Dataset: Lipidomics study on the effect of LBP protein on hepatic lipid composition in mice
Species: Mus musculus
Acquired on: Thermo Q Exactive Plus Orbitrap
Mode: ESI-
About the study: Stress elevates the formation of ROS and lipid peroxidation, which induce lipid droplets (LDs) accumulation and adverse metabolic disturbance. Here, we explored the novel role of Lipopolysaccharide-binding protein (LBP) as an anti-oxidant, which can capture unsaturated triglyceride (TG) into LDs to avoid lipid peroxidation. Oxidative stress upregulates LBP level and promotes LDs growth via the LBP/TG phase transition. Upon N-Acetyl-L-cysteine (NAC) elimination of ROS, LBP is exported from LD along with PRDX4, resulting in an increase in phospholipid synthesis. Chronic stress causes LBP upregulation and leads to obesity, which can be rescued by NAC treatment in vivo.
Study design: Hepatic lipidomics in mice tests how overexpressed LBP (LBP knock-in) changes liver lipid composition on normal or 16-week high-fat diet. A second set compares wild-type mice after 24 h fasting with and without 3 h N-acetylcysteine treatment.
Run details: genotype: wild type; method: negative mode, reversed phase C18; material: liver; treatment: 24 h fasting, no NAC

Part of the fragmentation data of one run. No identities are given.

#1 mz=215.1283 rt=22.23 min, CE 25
215.009	100
215.127	1
214.960	1
215.048	1

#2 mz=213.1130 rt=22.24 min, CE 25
213.113	100
169.122	43
118.923	31
169.086	22
195.101	19
197.990	18

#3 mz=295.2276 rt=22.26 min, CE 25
295.228	100
158.977	40
164.927	18
227.042	13
227.018	12
115.921	11
105.100	6

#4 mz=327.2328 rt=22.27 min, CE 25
230.253	100
283.244	98
249.185	93
218.917	77

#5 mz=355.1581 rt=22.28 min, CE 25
355.159	100
301.215	64
126.223	25
87.653	24
193.923	23
87.546	21
105.206	21
228.671	19

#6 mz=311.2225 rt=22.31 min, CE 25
174.955	100
311.227	38
146.960	11
293.213	10
149.097	4
138.978	4

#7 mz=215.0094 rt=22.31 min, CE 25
215.009	100
215.128	1
215.058	1
214.961	1
215.048	1
214.970	1

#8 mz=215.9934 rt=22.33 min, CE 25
215.993	100
144.008	2

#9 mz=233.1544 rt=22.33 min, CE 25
233.154	100
159.066	9
188.941	7
97.065	4
116.920	3
176.941	3
88.049	2
115.920	2
134.844	2
87.080	2

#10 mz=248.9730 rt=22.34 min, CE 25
248.973	100
112.985	3
154.973	1

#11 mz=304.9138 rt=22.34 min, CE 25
174.955	100
146.960	17
304.911	4
144.894	2
282.212	2

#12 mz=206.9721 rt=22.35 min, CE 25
162.982	100
206.973	57
118.992	15
121.028	5
163.075	3
132.973	3
162.891	3
162.861	3

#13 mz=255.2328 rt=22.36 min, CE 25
255.233	100
110.931	4
168.041	3

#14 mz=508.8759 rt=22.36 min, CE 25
304.914	100
174.955	29
87.658	8
197.231	7
182.754	6
136.372	6
111.736	5

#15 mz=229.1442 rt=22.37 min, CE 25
229.144	100
182.954	27
211.134	19
210.948	14
111.080	12
168.051	10

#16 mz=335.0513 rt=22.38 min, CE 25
265.049	100
335.051	93
87.648	26
327.508	22
78.667	21
257.660	20
82.382	20
128.025	19

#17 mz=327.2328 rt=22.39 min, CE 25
75.008	100
174.956	88
110.942	66

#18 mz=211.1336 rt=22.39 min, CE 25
211.133	100
167.144	53
167.107	44
182.954	32
202.025	21
166.959	20
123.080	20
139.112	19

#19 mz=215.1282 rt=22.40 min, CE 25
215.009	100
215.128	1
215.059	1
214.961	1
215.048	1

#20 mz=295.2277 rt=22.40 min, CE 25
295.227	100
158.977	28
164.926	16
115.919	9
168.059	8

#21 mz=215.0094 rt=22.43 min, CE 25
215.009	100
215.128	1
215.058	1
214.960	1
215.048	1

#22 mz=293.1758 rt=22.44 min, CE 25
236.105	100
221.154	73
293.177	67
249.186	16
229.767	13
193.159	13
194.959	9
217.059	9
261.001	9
222.825	8

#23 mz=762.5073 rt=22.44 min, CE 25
255.233	100
762.513	89
327.233	81
732.770	45
156.934	42
76.103	42
377.879	42
231.958	40

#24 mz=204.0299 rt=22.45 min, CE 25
204.030	100
178.050	44
88.862	20
145.970	19

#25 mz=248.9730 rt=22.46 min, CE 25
248.973	100
112.985	4
154.973	1

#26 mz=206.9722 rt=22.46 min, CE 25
162.982	100
206.973	55
118.992	14
121.028	5
163.075	4
163.113	4
163.003	4
176.153	3
154.822	2

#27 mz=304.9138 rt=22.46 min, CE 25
174.955	100
146.960	15
174.929	3
186.136	2
187.224	2

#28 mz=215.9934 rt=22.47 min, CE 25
215.993	100
144.008	2

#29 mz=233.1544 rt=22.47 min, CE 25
233.154	100
159.065	10
188.943	5
97.065	5
164.926	5
116.920	4
228.277	3
228.255	3
187.934	3
135.176	3

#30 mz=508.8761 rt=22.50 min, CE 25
304.914	100
174.956	34
301.209	8
295.200	7
505.170	7
369.010	7
110.942	7
76.028	6

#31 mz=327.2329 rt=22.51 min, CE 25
283.243	100
231.237	91
101.140	55
299.122	51

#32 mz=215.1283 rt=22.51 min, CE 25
215.009	100
215.128	1
214.960	1
215.048	1
215.057	1

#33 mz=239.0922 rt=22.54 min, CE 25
239.092	100
195.138	98
195.102	63
223.027	63
99.952	60
197.927	52

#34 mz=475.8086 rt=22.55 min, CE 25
401.807	100
301.225	60
475.809	36
343.805	34
197.209	32
429.805	31
209.856	29
97.006	29

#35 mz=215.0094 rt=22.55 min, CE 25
215.009	100
215.128	1
214.960	1
215.048	1
215.057	1

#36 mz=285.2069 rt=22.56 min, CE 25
285.207	100
75.008	26

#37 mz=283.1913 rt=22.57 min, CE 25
283.191	100
265.180	20

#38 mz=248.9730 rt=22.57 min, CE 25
248.973	100
112.984	3
154.973	1
180.911	1

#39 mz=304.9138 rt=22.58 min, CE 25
174.955	100
146.960	13
304.915	3
248.923	2
230.166	2

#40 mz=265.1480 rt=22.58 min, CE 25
265.148	100
99.902	3

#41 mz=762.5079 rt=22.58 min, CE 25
327.235	100
255.233	86
283.242	82
762.515	71

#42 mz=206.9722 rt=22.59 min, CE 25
162.982	100
206.973	54
118.992	15
121.028	5
110.936	3
163.075	3
168.891	3
78.053	3
123.864	3

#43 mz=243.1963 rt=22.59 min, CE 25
174.955	100
146.960	26
243.197	21
225.150	4
131.972	3

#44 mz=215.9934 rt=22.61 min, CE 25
215.993	100
144.008	2
157.862	1

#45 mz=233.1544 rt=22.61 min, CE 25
233.154	100
159.065	10
188.941	5
164.927	5
97.065	5
176.941	4
228.278	3
100.925	2

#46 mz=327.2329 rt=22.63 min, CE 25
283.245	100
75.007	65
290.352	58

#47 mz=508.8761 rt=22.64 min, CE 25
304.913	100
174.955	32
127.063	8
352.132	8
370.377	7
144.997	7

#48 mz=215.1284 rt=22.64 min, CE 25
215.009	100
215.127	1
214.960	1
215.048	1
215.058	1

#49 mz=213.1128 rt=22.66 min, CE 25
213.113	100
169.123	25
118.923	24
169.086	15
151.112	15
197.990	14

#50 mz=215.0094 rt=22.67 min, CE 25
215.009	100
215.128	1
214.960	1

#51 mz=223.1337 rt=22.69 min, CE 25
223.133	100
179.107	59
181.123	32
161.886	28
162.892	27
110.934	27
168.047	26
151.036	23

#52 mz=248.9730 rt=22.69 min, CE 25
248.973	100
112.985	3
154.973	1

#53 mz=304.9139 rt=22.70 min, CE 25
174.955	100
146.960	18
304.913	3
230.173	3
279.258	2
110.941	2

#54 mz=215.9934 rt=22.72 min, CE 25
215.993	100
144.008	2

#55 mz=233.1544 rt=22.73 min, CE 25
233.154	100
159.065	8
164.927	7
188.941	5
229.256	5
97.065	4
116.920	3
113.023	2
100.925	2
144.905	2

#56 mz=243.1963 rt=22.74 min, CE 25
174.955	100
146.960	30
243.198	16
225.149	6

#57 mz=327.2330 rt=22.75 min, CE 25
283.241	100
75.007	65

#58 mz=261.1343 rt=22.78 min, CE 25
187.097	100
261.136	51
125.096	41
230.831	20
110.944	16
215.010	16
128.002	16
236.979	16
213.179	15

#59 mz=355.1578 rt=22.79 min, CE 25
355.157	100
305.759	43
158.863	38
283.123	38

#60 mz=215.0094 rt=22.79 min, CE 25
215.009	100
215.128	1
215.058	1
215.048	1
214.961	1
214.970	1
